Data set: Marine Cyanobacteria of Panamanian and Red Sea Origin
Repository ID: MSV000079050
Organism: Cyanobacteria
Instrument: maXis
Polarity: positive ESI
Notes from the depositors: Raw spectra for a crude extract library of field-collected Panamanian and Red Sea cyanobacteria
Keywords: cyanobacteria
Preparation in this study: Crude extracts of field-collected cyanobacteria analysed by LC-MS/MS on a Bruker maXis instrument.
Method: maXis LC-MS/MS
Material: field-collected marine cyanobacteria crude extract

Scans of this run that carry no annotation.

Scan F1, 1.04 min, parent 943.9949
419.4523 [7] | 424.4772 [10] | 649.5980 [7] | 943.9916 [100]

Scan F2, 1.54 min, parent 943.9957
755.0232 [6] | 791.7674 [6] | 940.9651 [4] | 943.9921 [100]

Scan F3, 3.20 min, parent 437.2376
176.5438 [4] | 248.6547 [5] | 416.1267 [4] | 437.2350 [100]

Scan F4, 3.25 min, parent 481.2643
244.0072 [3] | 461.2924 [2] | 481.2613 [100]

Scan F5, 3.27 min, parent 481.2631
132.0797 [7] | 271.2067 [7] | 481.2616 [100]

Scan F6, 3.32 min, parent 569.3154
353.1425 [8] | 528.0046 [5] | 569.3112 [100]

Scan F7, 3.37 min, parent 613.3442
435.0228 [6] | 456.0825 [7] | 487.7815 [7] | 610.4161 [9] | 613.3409 [100]

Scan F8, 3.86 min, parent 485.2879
190.1298 [30] | 204.1908 [32] | 224.1515 [31] | 227.1475 [25] | 227.1809 [50] | 229.1635 [31] | 277.1370 [27] | 311.1651 [26] | 319.2425 [25] | 337.2499 [34] |
338.2578 [45] | 339.1554 [30] | 412.2820 [100] | 413.3189 [31] | 430.2937 [85] | 448.3054 [53] | 449.3098 [28] | 466.3140 [89] | 467.3174 [71] | 470.2952 [45] |
471.2911 [27] | 483.2766 [40]

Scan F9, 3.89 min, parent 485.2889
107.0860 [32] | 177.1148 [22] | 186.1363 [23] | 209.1272 [33] | 213.1607 [24] | 243.1723 [24] | 319.2509 [30] | 334.8146 [22] | 337.2560 [26] | 361.1240 [26] |
412.2832 [100] | 413.2826 [32] | 430.2942 [57] | 431.2897 [33] | 448.3073 [40] | 449.3036 [35] | 466.3144 [72] | 466.3764 [37] | 467.3150 [35] | 470.2907 [39] |
475.9512 [24] | 485.2955 [31]

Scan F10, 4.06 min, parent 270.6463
161.1356 [90] | 172.0801 [57] | 183.1089 [41] | 184.1255 [61] | 191.0714 [65] | 194.1600 [57] | 209.0748 [57] | 212.2080 [57] | 225.2306 [83] | 231.1366 [99] |
244.1313 [69] | 248.1062 [89] | 250.7546 [49] | 252.7292 [43] | 252.9503 [52] | 253.1295 [57] | 254.2429 [60] | 262.1436 [90] | 269.1235 [100]

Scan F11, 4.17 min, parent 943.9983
319.2433 [5] | 320.2535 [4] | 337.2516 [14] | 370.2410 [3] | 412.2841 [100] | 413.2893 [21] | 430.2949 [51] | 431.2990 [7] | 448.3071 [23] | 449.3058 [3] |
466.3152 [39] | 467.3183 [9] | 483.3422 [12] | 484.3502 [5] | 488.2875 [6] | 504.2616 [5] | 522.2759 [3] | 717.9397 [3] | 931.6237 [45] | 932.6263 [14] |
933.6354 [3] | 943.9868 [4]

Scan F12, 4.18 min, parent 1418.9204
412.2826 [6] | 430.2915 [13] | 448.3069 [9] | 449.3175 [3] | 466.3154 [23] | 467.3145 [7] | 488.2987 [100] | 489.3016 [35] | 490.3020 [9] | 931.6144 [4] |
932.6260 [3] | 953.6047 [49] | 954.6073 [36] | 955.6120 [12] | 956.6137 [3] | 969.5789 [8] | 970.5762 [4] | 971.5866 [3] | 985.5389 [3] | 1183.2760 [3] |
1184.2510 [3] | 1418.9105 [3]

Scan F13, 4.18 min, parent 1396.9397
302.1752 [1] | 337.2527 [5] | 338.2623 [2] | 412.2831 [31] | 413.2872 [9] | 414.2919 [3] | 430.2953 [59] | 431.2959 [19] | 432.2964 [2] | 448.3044 [50] |
449.3062 [13] | 450.3144 [2] | 466.3163 [100] | 467.3188 [24] | 468.3224 [6] | 488.3021 [2] | 931.6240 [62] | 932.6254 [44] | 933.6299 [10] | 933.7339 [2] |
934.6332 [5] | 1396.9238 [6]

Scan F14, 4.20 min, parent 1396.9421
412.2829 [39] | 430.2933 [59] | 431.2980 [17] | 432.2916 [5] | 448.3037 [53] | 449.3052 [17] | 449.3584 [12] | 450.3007 [9] | 466.3145 [100] | 467.3150 [27] |
468.3287 [11] | 736.9132 [8] | 931.6237 [68] | 932.6288 [43] | 933.6262 [26] | 1396.9249 [9]

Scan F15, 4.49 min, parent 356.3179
98.0052 [7] | 116.0562 [6] | 121.0643 [4] | 127.1282 [6] | 140.1439 [8] | 153.0869 [8] | 154.1237 [9] | 155.1248 [5] | 172.1323 [4] | 173.1357 [5] |
210.1879 [14] | 228.1946 [100] | 229.1974 [16] | 237.0933 [6] | 332.2271 [5] | 334.1433 [5] | 337.1622 [4] | 354.2631 [7] | 356.3163 [81]

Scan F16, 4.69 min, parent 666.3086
239.1762 [38] | 267.1788 [57] | 326.1065 [54] | 333.1389 [48] | 335.2586 [48] | 352.2784 [52] | 357.1777 [51] | 391.0982 [49] | 398.1264 [50] | 415.0807 [48] |
425.1583 [67] | 437.1279 [35] | 557.2180 [32] | 604.2997 [48] | 629.3393 [36] | 647.3268 [98] | 648.3369 [100] | 649.3319 [51]

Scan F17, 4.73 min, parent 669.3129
254.0847 [8] | 255.0989 [6] | 270.1122 [6] | 326.0935 [8] | 327.1043 [9] | 340.1138 [7] | 425.1651 [11] | 425.2182 [7] | 426.1395 [7] | 437.1256 [24] |
439.2354 [5] | 473.2650 [5] | 557.2198 [8] | 574.2186 [8] | 624.2872 [6] | 626.3016 [6] | 627.3171 [5] | 628.3187 [6] | 666.2915 [12] | 666.8144 [10] |
667.2992 [7] | 669.3088 [100]

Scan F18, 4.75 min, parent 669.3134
118.0469 [5] | 156.0939 [6] | 168.0629 [5] | 211.0684 [5] | 248.9311 [5] | 254.0848 [7] | 326.0971 [7] | 327.0948 [7] | 357.1414 [5] | 396.0897 [5] |
411.1249 [6] | 437.1245 [14] | 437.1897 [6] | 438.1250 [5] | 547.1893 [5] | 574.2202 [9] | 626.3023 [7] | 653.4717 [5] | 666.3049 [11] | 666.7999 [5] |
667.3989 [7] | 669.3096 [100]

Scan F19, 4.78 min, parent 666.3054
188.1469 [14] | 270.1062 [14] | 297.0910 [14] | 328.1072 [18] | 343.1485 [14] | 425.1650 [25] | 426.1432 [28] | 437.1278 [29] | 453.1217 [20] | 454.1333 [17] |
460.1696 [14] | 511.6679 [14] | 517.2250 [32] | 544.2393 [18] | 555.2554 [22] | 574.2222 [57] | 575.2250 [30] | 619.3384 [15] | 647.3295 [83] | 648.3250 [58] |
649.3212 [17] | 666.3010 [100]

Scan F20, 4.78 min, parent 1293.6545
215.1766 [8] | 239.1793 [10] | 267.1733 [14] | 274.2096 [15] | 344.1105 [9] | 385.1348 [7] | 467.1801 [8] | 507.2777 [7] | 508.2502 [9] | 553.2529 [10] |
601.3243 [9] | 619.3292 [15] | 629.3147 [13] | 630.3183 [8] | 647.3293 [100] | 648.3321 [31] | 649.3438 [9] | 651.2978 [7] | 652.2996 [8] | 669.3136 [26] |
670.3022 [7] | 1293.6401 [7]

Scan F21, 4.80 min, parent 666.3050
237.0888 [22] | 317.1178 [29] | 339.2104 [28] | 356.1600 [24] | 357.1741 [24] | 369.1539 [22] | 381.1392 [22] | 412.1265 [34] | 425.1567 [39] | 437.1253 [48] |
509.2010 [23] | 517.2711 [27] | 521.5445 [24] | 529.7474 [22] | 574.2220 [55] | 598.3112 [23] | 619.3325 [24] | 625.2768 [26] | 629.3146 [31] | 647.3287 [100] |
648.3306 [34] | 666.3030 [97]

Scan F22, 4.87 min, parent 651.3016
250.1168 [11] | 251.0901 [7] | 252.0959 [17] | 264.9190 [7] | 308.0881 [8] | 322.1025 [9] | 323.1062 [8] | 400.1925 [7] | 407.1519 [15] | 408.1362 [13] |
419.1144 [14] | 438.1971 [9] | 489.1619 [8] | 539.2212 [12] | 556.2072 [18] | 623.0453 [7] | 623.3139 [9] | 637.9465 [8] | 648.2850 [7] | 649.2857 [11] |
649.3470 [8] | 651.2957 [100]

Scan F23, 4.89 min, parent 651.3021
251.0831 [9] | 252.0932 [10] | 322.1059 [7] | 333.1097 [7] | 349.1145 [11] | 356.1672 [6] | 371.1854 [8] | 392.1345 [8] | 395.1259 [6] | 407.1521 [16] |
408.1274 [9] | 408.1473 [8] | 419.1153 [22] | 436.1258 [11] | 499.2155 [6] | 555.2060 [7] | 608.3090 [6] | 633.2963 [6] | 648.2833 [8] | 648.7882 [7] |
649.2972 [9] | 651.2946 [100]

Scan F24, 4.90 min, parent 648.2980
145.0992 [44] | 217.1647 [51] | 239.1803 [41] | 244.2021 [42] | 252.0983 [100] | 322.0718 [42] | 328.1215 [47] | 343.1441 [43] | 379.1476 [51] | 392.1087 [39] |
407.1550 [51] | 408.1311 [47] | 419.1246 [67] | 542.2782 [38] | 556.2077 [100] | 611.3091 [77] | 629.3182 [71] | 630.3242 [75] | 631.3246 [87] | 634.7855 [53] |
645.3011 [56] | 645.3439 [42]

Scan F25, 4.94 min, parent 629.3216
95.0850 [8] | 133.1004 [7] | 171.0766 [12] | 224.0559 [7] | 239.1770 [15] | 241.0814 [12] | 244.2059 [23] | 245.2070 [9] | 256.2057 [9] | 267.1740 [28] |
274.2130 [7] | 284.2009 [9] | 299.0883 [8] | 328.1135 [8] | 517.2281 [8] | 535.2368 [12] | 536.2390 [9] | 594.2800 [10] | 611.3065 [49] | 612.3085 [24] |
613.3120 [8] | 629.3181 [100]

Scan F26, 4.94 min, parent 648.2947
95.0828 [21] | 134.0963 [26] | 251.0803 [22] | 252.0983 [27] | 392.0948 [21] | 408.1234 [58] | 419.1197 [81] | 421.1003 [18] | 476.6773 [25] | 491.6812 [19] |
539.2003 [20] | 542.2816 [21] | 550.2752 [30] | 556.2137 [59] | 557.2196 [30] | 567.2174 [19] | 611.3128 [30] | 623.3046 [24] | 629.3129 [100] | 630.3205 [47] |
631.3330 [23] | 648.2911 [99]

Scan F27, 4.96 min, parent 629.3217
95.0836 [10] | 133.0992 [7] | 145.1012 [7] | 150.1283 [10] | 171.0802 [10] | 183.1169 [13] | 187.1475 [8] | 227.1809 [6] | 239.1767 [8] | 241.0811 [6] |
244.2053 [20] | 267.1731 [13] | 284.1994 [11] | 299.0811 [8] | 310.0979 [6] | 467.1755 [7] | 507.2495 [7] | 535.2394 [13] | 536.2402 [6] | 611.3051 [39] |
612.3068 [22] | 629.3160 [100]

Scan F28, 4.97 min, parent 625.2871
107.0839 [25] | 129.0680 [29] | 131.0827 [47] | 145.0719 [32] | 181.0621 [29] | 183.1140 [29] | 239.1817 [26] | 241.0842 [24] | 244.2058 [50] | 267.1709 [45] |
269.1113 [26] | 274.2128 [28] | 310.1057 [24] | 413.1303 [26] | 431.2512 [25] | 535.2280 [29] | 583.3065 [27] | 593.3063 [26] | 594.2938 [25] | 611.3063 [100] |
612.2928 [25] | 625.2820 [27]

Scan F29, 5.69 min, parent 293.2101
105.0683 [7] | 148.9614 [6] | 167.0749 [4] | 185.0058 [5] | 275.1279 [5] | 275.1988 [10] | 291.1917 [49] | 293.2095 [100]

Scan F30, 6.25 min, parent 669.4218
307.1531 [6] | 309.1640 [7] | 399.1205 [5] | 466.0023 [6] | 572.0872 [6] | 587.9359 [6] | 669.4200 [100]

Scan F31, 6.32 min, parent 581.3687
147.1127 [4] | 155.0717 [4] | 180.0865 [4] | 335.1491 [4] | 346.9680 [4] | 371.2085 [8] | 395.8993 [4] | 579.4221 [4] | 581.3641 [100]

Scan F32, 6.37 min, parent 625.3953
200.1032 [3] | 271.1620 [3] | 303.1926 [4] | 395.4641 [4] | 471.4449 [4] | 492.1619 [4] | 625.3899 [100]

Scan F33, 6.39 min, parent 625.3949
199.0933 [4] | 287.1444 [5] | 347.1739 [2] | 349.1868 [2] | 379.1982 [3] | 388.6713 [4] | 420.1694 [4] | 436.0982 [4] | 469.2238 [3] | 596.6145 [4] |
605.4001 [2] | 623.4496 [3] | 625.3914 [100]

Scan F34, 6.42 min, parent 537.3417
142.0883 [6] | 170.0893 [4] | 210.1186 [6] | 215.0933 [6] | 319.1857 [6] | 425.2097 [5] | 469.1849 [6] | 498.4999 [8] | 507.5147 [5] | 537.3387 [100]

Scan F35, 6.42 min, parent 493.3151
155.0659 [11] | 238.2077 [7] | 352.9206 [8] | 359.2479 [7] | 459.3888 [7] | 471.2075 [5] | 493.3108 [100]

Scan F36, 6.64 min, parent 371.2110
105.0678 [80] | 119.0831 [61] | 166.0664 [95] | 342.2305 [100] | 369.3184 [59]

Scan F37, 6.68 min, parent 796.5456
177.1094 [14] | 233.1857 [28] | 260.2621 [17] | 277.2129 [22] | 321.1073 [15] | 559.5558 [17] | 779.5051 [24] | 796.5395 [100]

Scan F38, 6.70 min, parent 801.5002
137.0417 [3] | 304.0727 [3] | 797.5530 [9] | 798.5377 [2] | 799.5366 [3] | 801.4945 [100]

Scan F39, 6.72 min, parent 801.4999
351.1854 [7] | 615.1672 [5] | 797.5456 [3] | 798.5391 [4] | 799.2007 [4] | 799.5554 [3] | 801.4963 [100]

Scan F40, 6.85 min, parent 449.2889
165.0623 [5] | 184.1122 [5] | 199.0962 [6] | 215.0919 [5] | 220.9532 [5] | 367.1716 [4] | 391.2028 [4] | 398.0948 [5] | 446.3839 [18] | 447.3888 [20] |
449.2864 [100]

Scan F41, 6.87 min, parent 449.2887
144.1106 [4] | 185.0741 [4] | 199.0977 [3] | 337.1549 [4] | 357.2191 [4] | 446.3811 [34] | 447.2493 [4] | 447.3861 [14] | 449.2866 [100]

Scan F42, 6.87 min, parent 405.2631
164.1004 [7] | 324.2226 [8] | 345.1943 [5] | 403.2609 [7] | 405.2611 [100]

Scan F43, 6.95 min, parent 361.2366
123.1206 [5] | 237.1287 [4] | 359.2354 [4] | 361.2353 [100]

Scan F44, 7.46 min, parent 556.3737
166.0219 [7] | 277.1113 [5] | 429.3077 [5] | 457.3153 [12] | 556.3710 [100]

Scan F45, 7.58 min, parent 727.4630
375.2427 [5] | 400.1806 [5] | 428.7863 [5] | 646.0949 [4] | 723.5112 [6] | 724.4880 [4] | 727.4577 [100]

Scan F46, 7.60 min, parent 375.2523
155.0742 [5] | 166.0270 [5] | 315.1844 [3] | 319.2213 [5] | 371.2100 [4] | 373.2172 [5] | 375.2513 [100]

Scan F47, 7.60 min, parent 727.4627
207.0596 [3] | 292.2307 [3] | 331.2163 [3] | 375.2477 [7] | 463.2546 [2] | 530.7364 [4] | 591.5268 [3] | 723.4938 [4] | 727.4586 [100]

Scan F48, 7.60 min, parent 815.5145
262.0201 [8] | 409.2668 [8] | 461.2487 [5] | 551.6851 [8] | 654.7682 [8] | 812.5699 [6] | 815.5089 [100]

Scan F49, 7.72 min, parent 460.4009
121.0670 [12] | 127.0396 [9] | 155.0677 [6] | 165.0909 [14] | 186.0966 [6] | 209.1139 [9] | 215.0886 [6] | 219.0946 [6] | 247.2070 [7] | 251.1354 [7] |
315.1837 [30] | 316.1840 [12] | 322.1346 [6] | 337.1613 [12] | 337.1975 [7] | 377.1956 [9] | 419.6600 [6] | 433.4525 [6] | 441.3206 [14] | 442.3222 [19] |
458.3402 [8] | 460.3990 [100]

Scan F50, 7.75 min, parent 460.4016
121.0625 [5] | 133.0901 [5] | 144.1039 [4] | 156.0754 [4] | 165.0905 [3] | 186.0928 [3] | 189.0564 [3] | 199.0943 [3] | 215.0876 [4] | 219.0957 [5] |
242.9818 [3] | 243.1187 [3] | 244.1440 [3] | 247.2038 [3] | 291.2275 [4] | 315.1800 [18] | 316.1825 [4] | 319.2251 [4] | 337.1641 [6] | 441.3201 [7] |
442.3188 [9] | 460.4002 [100]

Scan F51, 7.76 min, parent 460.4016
111.0436 [2] | 121.0651 [3] | 134.0986 [4] | 144.1029 [4] | 156.0767 [4] | 162.1156 [3] | 165.0901 [2] | 186.0864 [2] | 199.0958 [4] | 215.0895 [2] |
236.1462 [3] | 242.9751 [3] | 248.2065 [2] | 315.1793 [7] | 316.1880 [3] | 337.1631 [6] | 359.0370 [2] | 377.1947 [2] | 378.1958 [2] | 441.3214 [4] |
458.3453 [2] | 460.3990 [100]

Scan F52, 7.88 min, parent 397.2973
98.9763 [9] | 121.0649 [39] | 122.0698 [5] | 133.0848 [8] | 165.0937 [13] | 166.0922 [6] | 177.0040 [8] | 177.1098 [8] | 183.1043 [6] | 189.0412 [5] |
209.1180 [6] | 227.0489 [9] | 240.1879 [6] | 247.2058 [13] | 271.1540 [100] | 272.1551 [16] | 273.1573 [11] | 291.2292 [12] | 395.2405 [6] | 397.2931 [15]

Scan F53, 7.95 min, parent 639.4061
173.1331 [4] | 186.1063 [4] | 285.0227 [4] | 329.1634 [3] | 331.2240 [100] | 332.2266 [19] | 333.2152 [4] | 349.2353 [5] | 442.6806 [5] | 452.2809 [5] |
637.3548 [3] | 637.3977 [5] | 639.4019 [26]

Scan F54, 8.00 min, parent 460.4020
100.1113 [2] | 144.1018 [3] | 147.0791 [2] | 156.0773 [1] | 163.1134 [2] | 199.0805 [2] | 215.0951 [1] | 218.1454 [1] | 236.1460 [2] | 237.1623 [2] |
259.1181 [2] | 291.2318 [2] | 315.1811 [4] | 327.1046 [2] | 337.1652 [1] | 354.9787 [2] | 395.8402 [2] | 433.0138 [1] | 442.3349 [2] | 449.2705 [2] |
450.8316 [2] | 460.3993 [100]

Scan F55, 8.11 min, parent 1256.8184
331.2213 [6] | 347.1386 [8] | 623.4122 [5] | 637.3599 [5] | 639.3986 [100] | 640.4055 [46] | 641.4005 [17] | 642.4169 [5] | 1256.8140 [17]

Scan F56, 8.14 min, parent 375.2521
119.0906 [6] | 127.0744 [8] | 148.1085 [6] | 278.1801 [6] | 314.2096 [8] | 316.2895 [11] | 375.2515 [100]

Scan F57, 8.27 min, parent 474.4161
121.0639 [13] | 156.0723 [23] | 158.0579 [14] | 199.0933 [15] | 290.1151 [15] | 315.1569 [13] | 315.1854 [20] | 455.3263 [13] | 455.3958 [11] | 456.3434 [16] |
474.4165 [100]

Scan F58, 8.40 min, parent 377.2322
91.0586 [4] | 125.0668 [4] | 149.0245 [3] | 235.8621 [4] | 287.1619 [4] | 300.1861 [3] | 317.1670 [5] | 344.3315 [4] | 348.2656 [4] | 366.0230 [4] |
375.1179 [3] | 375.2514 [5] | 377.2298 [100]

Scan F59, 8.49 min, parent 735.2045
116.0538 [5] | 128.1421 [9] | 156.1360 [6] | 172.1120 [16] | 229.9694 [7] | 296.0463 [6] | 339.0956 [5] | 341.0942 [7] | 358.9835 [5] | 359.1763 [5] |
360.9781 [4] | 399.0651 [100] | 400.0706 [10] | 401.0634 [50] | 402.0663 [5] | 403.0615 [6] | 415.0410 [7] | 417.0353 [5] | 499.3309 [4] | 563.5001 [4] |
715.5193 [5] | 735.2005 [5]

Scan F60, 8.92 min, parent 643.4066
191.1402 [8] | 241.0770 [10] | 319.2251 [10] | 320.2267 [9] | 325.2058 [9] | 326.1986 [10] | 335.0327 [7] | 341.1782 [100] | 342.1809 [28] | 343.1869 [23] |
345.1635 [6] | 347.2479 [9] | 348.2054 [5] | 359.1903 [7] | 360.1926 [6] | 486.1271 [8] | 525.3194 [5] | 567.2251 [9] | 640.4487 [5] | 641.2610 [13] |
641.3170 [9]

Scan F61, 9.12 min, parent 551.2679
175.1093 [9] | 183.1219 [7] | 221.1335 [8] | 251.1134 [8] | 437.2279 [7] | 461.2298 [14] | 463.2224 [11] | 478.2387 [8] | 479.2352 [10] | 480.2424 [7] |
481.2679 [7] | 492.2725 [9] | 510.2579 [7] | 511.2577 [6] | 523.2082 [6] | 523.2650 [11] | 527.4930 [6] | 533.2574 [29] | 535.2584 [9] | 549.3096 [11] |
549.3746 [13] | 551.2642 [100]

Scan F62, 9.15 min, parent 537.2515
177.1089 [5] | 297.1764 [6] | 368.2220 [6] | 407.1868 [7] | 413.2555 [6] | 422.2170 [5] | 435.1626 [6] | 436.2306 [8] | 437.2294 [8] | 449.2029 [12] |
479.2656 [5] | 481.2173 [4] | 507.2372 [8] | 508.3036 [7] | 509.2486 [15] | 510.2529 [8] | 534.3134 [5] | 535.0978 [6] | 535.2371 [13] | 535.3580 [4] |
537.2473 [100]

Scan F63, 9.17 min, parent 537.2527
237.1151 [5] | 257.1210 [6] | 407.1603 [6] | 407.2304 [6] | 408.2404 [10] | 421.2007 [6] | 422.2038 [5] | 435.2090 [6] | 436.2136 [6] | 437.2347 [9] |
438.2408 [7] | 449.1893 [6] | 464.2002 [6] | 466.2764 [12] | 481.2597 [6] | 495.3343 [5] | 497.0450 [7] | 509.2514 [20] | 510.2637 [9] | 522.2366 [5] |
535.2226 [8] | 537.2492 [100]
